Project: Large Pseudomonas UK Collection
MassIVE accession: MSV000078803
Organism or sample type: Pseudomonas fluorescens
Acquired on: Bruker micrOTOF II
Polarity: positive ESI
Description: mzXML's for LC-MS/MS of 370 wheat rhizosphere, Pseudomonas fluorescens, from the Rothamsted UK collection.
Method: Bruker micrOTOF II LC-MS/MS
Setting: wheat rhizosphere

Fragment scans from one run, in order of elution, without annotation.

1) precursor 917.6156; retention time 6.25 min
m/z=415.1758, abundance=0.92
m/z=471.2365, abundance=0.92
m/z=472.2413, abundance=0.20
m/z=527.3018, abundance=1.00
m/z=528.3037, abundance=0.32
m/z=563.2284, abundance=0.23
m/z=581.2382, abundance=0.39
m/z=619.2916, abundance=0.18
m/z=675.3530, abundance=0.17
m/z=731.4111, abundance=0.22

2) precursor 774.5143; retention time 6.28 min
m/z=270.1505, abundance=0.04
m/z=288.1604, abundance=0.05
m/z=334.1661, abundance=0.06
m/z=542.3444, abundance=0.05
m/z=602.3635, abundance=0.07
m/z=654.4713, abundance=0.05
m/z=714.4893, abundance=0.10
m/z=715.4931, abundance=0.06
m/z=772.4952, abundance=0.15
m/z=774.5137, abundance=1.00

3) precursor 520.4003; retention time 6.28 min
m/z=191.1056, abundance=0.08
m/z=232.1311, abundance=0.04
m/z=250.1427, abundance=0.72
m/z=251.1473, abundance=0.10
m/z=278.1380, abundance=0.30
m/z=279.1430, abundance=0.03
m/z=296.1492, abundance=0.19
m/z=408.2759, abundance=0.13
m/z=517.3666, abundance=0.03
m/z=520.3999, abundance=1.00

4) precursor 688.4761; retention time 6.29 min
m/z=251.0912, abundance=0.22
m/z=269.1035, abundance=0.23
m/z=459.2726, abundance=0.09
m/z=516.3294, abundance=0.15
m/z=519.2943, abundance=0.08
m/z=549.4872, abundance=0.25
m/z=628.4531, abundance=0.15
m/z=631.4179, abundance=0.23
m/z=686.4613, abundance=0.20
m/z=688.4752, abundance=1.00

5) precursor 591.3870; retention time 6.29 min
m/z=211.0567, abundance=0.05
m/z=419.2405, abundance=0.11
m/z=474.2959, abundance=0.04
m/z=479.2570, abundance=0.10
m/z=480.2590, abundance=0.04
m/z=531.3656, abundance=0.20
m/z=532.3680, abundance=0.06
m/z=588.4246, abundance=0.05
m/z=589.4255, abundance=0.06
m/z=591.3864, abundance=1.00

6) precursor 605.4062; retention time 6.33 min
m/z=207.0627, abundance=0.03
m/z=225.0738, abundance=0.06
m/z=321.1321, abundance=0.02
m/z=433.2563, abundance=0.07
m/z=493.2759, abundance=0.07
m/z=545.3806, abundance=0.14
m/z=546.3838, abundance=0.04
m/z=602.4387, abundance=0.04
m/z=603.4402, abundance=0.02
m/z=605.4053, abundance=1.00

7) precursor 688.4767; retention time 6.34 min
m/z=251.0909, abundance=0.15
m/z=308.1485, abundance=0.07
m/z=516.3289, abundance=0.08
m/z=549.4874, abundance=0.18
m/z=576.3547, abundance=0.05
m/z=628.4540, abundance=0.12
m/z=629.4561, abundance=0.06
m/z=631.4184, abundance=0.05
m/z=686.4613, abundance=0.16
m/z=688.4748, abundance=1.00

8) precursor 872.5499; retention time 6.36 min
m/z=308.1648, abundance=0.06
m/z=326.1752, abundance=0.10
m/z=344.1859, abundance=0.09
m/z=354.1676, abundance=0.05
m/z=372.1804, abundance=0.09
m/z=390.1934, abundance=0.10
m/z=752.5078, abundance=0.05
m/z=812.5267, abundance=0.12
m/z=813.5477, abundance=0.10
m/z=872.5497, abundance=1.00

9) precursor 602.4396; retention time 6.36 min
m/z=207.0616, abundance=0.07
m/z=225.0735, abundance=0.18
m/z=321.1308, abundance=0.05
m/z=433.2543, abundance=0.13
m/z=488.2966, abundance=0.06
m/z=490.3132, abundance=0.11
m/z=493.2759, abundance=0.15
m/z=545.3797, abundance=0.29
m/z=600.4219, abundance=0.26
m/z=602.4379, abundance=1.00

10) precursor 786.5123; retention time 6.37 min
m/z=254.1542, abundance=0.03
m/z=300.1599, abundance=0.09
m/z=318.1699, abundance=0.04
m/z=346.1658, abundance=0.09
m/z=554.3432, abundance=0.05
m/z=614.3649, abundance=0.05
m/z=666.4699, abundance=0.04
m/z=726.4891, abundance=0.10
m/z=727.5041, abundance=0.05
m/z=786.5142, abundance=1.00

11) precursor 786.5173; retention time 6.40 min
m/z=282.1493, abundance=0.05
m/z=300.1607, abundance=0.12
m/z=318.1710, abundance=0.05
m/z=346.1652, abundance=0.12
m/z=554.3453, abundance=0.05
m/z=614.3649, abundance=0.08
m/z=666.4708, abundance=0.05
m/z=726.4913, abundance=0.12
m/z=727.5053, abundance=0.07
m/z=786.5151, abundance=1.00

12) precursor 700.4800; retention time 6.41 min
m/z=256.1344, abundance=0.05
m/z=274.1448, abundance=0.05
m/z=320.1504, abundance=0.12
m/z=416.2049, abundance=0.07
m/z=528.3297, abundance=0.16
m/z=529.3314, abundance=0.06
m/z=588.3513, abundance=0.05
m/z=640.4556, abundance=0.15
m/z=641.4583, abundance=0.05
m/z=700.4785, abundance=1.00

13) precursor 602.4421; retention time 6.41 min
m/z=225.0747, abundance=0.08
m/z=378.1894, abundance=0.05
m/z=433.2561, abundance=0.04
m/z=488.2962, abundance=0.05
m/z=490.3173, abundance=0.14
m/z=491.3218, abundance=0.04
m/z=493.2775, abundance=0.11
m/z=545.3807, abundance=0.12
m/z=600.4214, abundance=0.25
m/z=602.4389, abundance=1.00

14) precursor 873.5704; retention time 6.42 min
m/z=321.1817, abundance=0.07
m/z=326.1778, abundance=0.16
m/z=354.1727, abundance=0.06
m/z=372.1799, abundance=0.13
m/z=390.1897, abundance=0.09
m/z=507.3094, abundance=0.07
m/z=753.5326, abundance=0.08
m/z=813.5588, abundance=0.26
m/z=814.5613, abundance=0.10
m/z=873.5726, abundance=1.00

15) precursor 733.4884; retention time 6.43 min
m/z=449.2217, abundance=0.11
m/z=509.2287, abundance=0.05
m/z=561.3384, abundance=0.23
m/z=562.3411, abundance=0.09
m/z=621.3638, abundance=0.07
m/z=673.4634, abundance=0.14
m/z=674.4669, abundance=0.07
m/z=730.5343, abundance=0.07
m/z=731.5060, abundance=0.18
m/z=733.4861, abundance=1.00

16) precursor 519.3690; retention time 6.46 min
m/z=295.1169, abundance=0.01
m/z=407.2422, abundance=0.11
m/z=408.2466, abundance=0.03
m/z=517.3851, abundance=0.02
m/z=519.3699, abundance=1.00

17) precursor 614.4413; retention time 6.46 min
m/z=372.1810, abundance=0.01
m/z=390.1916, abundance=0.07
m/z=391.1950, abundance=0.01
m/z=428.2469, abundance=0.01
m/z=502.3163, abundance=0.16
m/z=503.3181, abundance=0.05
m/z=504.3257, abundance=0.01
m/z=558.3765, abundance=0.01
m/z=614.4445, abundance=1.00

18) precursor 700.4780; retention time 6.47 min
m/z=274.1458, abundance=0.05
m/z=320.1502, abundance=0.08
m/z=416.2073, abundance=0.06
m/z=528.3325, abundance=0.12
m/z=529.3384, abundance=0.04
m/z=588.3532, abundance=0.05
m/z=589.3748, abundance=0.04
m/z=640.4570, abundance=0.11
m/z=641.4623, abundance=0.05
m/z=700.4791, abundance=1.00

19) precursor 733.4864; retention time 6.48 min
m/z=449.2182, abundance=0.12
m/z=509.2326, abundance=0.04
m/z=561.3429, abundance=0.15
m/z=562.3469, abundance=0.06
m/z=621.3618, abundance=0.06
m/z=673.4650, abundance=0.17
m/z=674.4736, abundance=0.10
m/z=730.5308, abundance=0.07
m/z=731.5255, abundance=0.08
m/z=733.4888, abundance=1.00

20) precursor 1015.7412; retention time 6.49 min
m/z=519.3669, abundance=1.00
m/z=520.3663, abundance=0.26
m/z=615.4490, abundance=0.05
m/z=1011.6827, abundance=0.06
m/z=1013.6445, abundance=0.08
m/z=1015.7313, abundance=0.13

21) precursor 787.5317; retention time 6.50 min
m/z=300.1572, abundance=0.43
m/z=305.1506, abundance=0.38
m/z=346.1660, abundance=0.43
m/z=364.1777, abundance=0.30
m/z=545.3589, abundance=0.26
m/z=593.4131, abundance=0.25
m/z=615.3983, abundance=0.41
m/z=675.4200, abundance=0.29
m/z=727.5220, abundance=1.00
m/z=728.5272, abundance=0.38

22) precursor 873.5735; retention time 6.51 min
m/z=303.1723, abundance=0.05
m/z=349.1758, abundance=0.09
m/z=405.2365, abundance=0.06
m/z=423.2555, abundance=0.06
m/z=753.5417, abundance=0.06
m/z=754.5519, abundance=0.06
m/z=791.5894, abundance=0.05
m/z=813.5643, abundance=0.27
m/z=814.5630, abundance=0.14
m/z=873.5829, abundance=1.00

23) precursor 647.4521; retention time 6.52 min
m/z=405.1861, abundance=0.02
m/z=423.1982, abundance=0.05
m/z=424.1991, abundance=0.01
m/z=517.3161, abundance=0.02
m/z=518.3125, abundance=0.01
m/z=535.3256, abundance=0.12
m/z=536.3304, abundance=0.02
m/z=537.3362, abundance=0.01
m/z=645.4553, abundance=0.01
m/z=647.4518, abundance=1.00

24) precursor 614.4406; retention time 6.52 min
m/z=390.1922, abundance=0.06
m/z=502.3160, abundance=0.17
m/z=503.3144, abundance=0.05
m/z=614.4401, abundance=1.00

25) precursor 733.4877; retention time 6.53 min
m/z=279.0863, abundance=0.04
m/z=449.2130, abundance=0.10
m/z=561.3398, abundance=0.13
m/z=562.3488, abundance=0.05
m/z=621.3609, abundance=0.05
m/z=673.4684, abundance=0.21
m/z=674.4684, abundance=0.11
m/z=730.5237, abundance=0.09
m/z=731.5161, abundance=0.14
m/z=733.4874, abundance=1.00

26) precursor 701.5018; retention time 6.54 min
m/z=250.1382, abundance=0.03
m/z=320.1454, abundance=0.04
m/z=375.1908, abundance=0.06
m/z=459.3209, abundance=0.04
m/z=477.2580, abundance=0.06
m/z=588.3410, abundance=0.04
m/z=589.3821, abundance=0.09
m/z=590.3901, abundance=0.07
m/z=640.4509, abundance=0.04
m/z=701.5046, abundance=1.00

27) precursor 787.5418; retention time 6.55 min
m/z=305.1563, abundance=0.04
m/z=306.1369, abundance=0.04
m/z=346.1716, abundance=0.04
m/z=503.2809, abundance=0.04
m/z=593.4154, abundance=0.05
m/z=615.4001, abundance=0.05
m/z=705.5383, abundance=0.11
m/z=727.5215, abundance=0.24
m/z=728.5246, abundance=0.11
m/z=787.5428, abundance=1.00

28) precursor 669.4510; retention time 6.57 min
m/z=664.4915, abundance=0.45
m/z=665.4883, abundance=0.61
m/z=666.4769, abundance=1.00

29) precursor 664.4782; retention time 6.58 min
m/z=260.1282, abundance=0.10
m/z=278.1402, abundance=0.13
m/z=334.2037, abundance=0.07
m/z=380.2086, abundance=0.09
m/z=440.2284, abundance=0.09
m/z=552.3546, abundance=0.19
m/z=553.3594, abundance=0.08
m/z=661.4688, abundance=0.09
m/z=662.4962, abundance=0.10
m/z=664.4739, abundance=1.00

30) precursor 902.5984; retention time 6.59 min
m/z=331.1198, abundance=0.10
m/z=342.1732, abundance=0.13
m/z=349.1309, abundance=0.11
m/z=730.4513, abundance=0.07
m/z=840.5618, abundance=0.07
m/z=842.5807, abundance=0.13
m/z=845.5462, abundance=0.07
m/z=899.5979, abundance=0.11
m/z=900.5907, abundance=0.24
m/z=902.5972, abundance=1.00
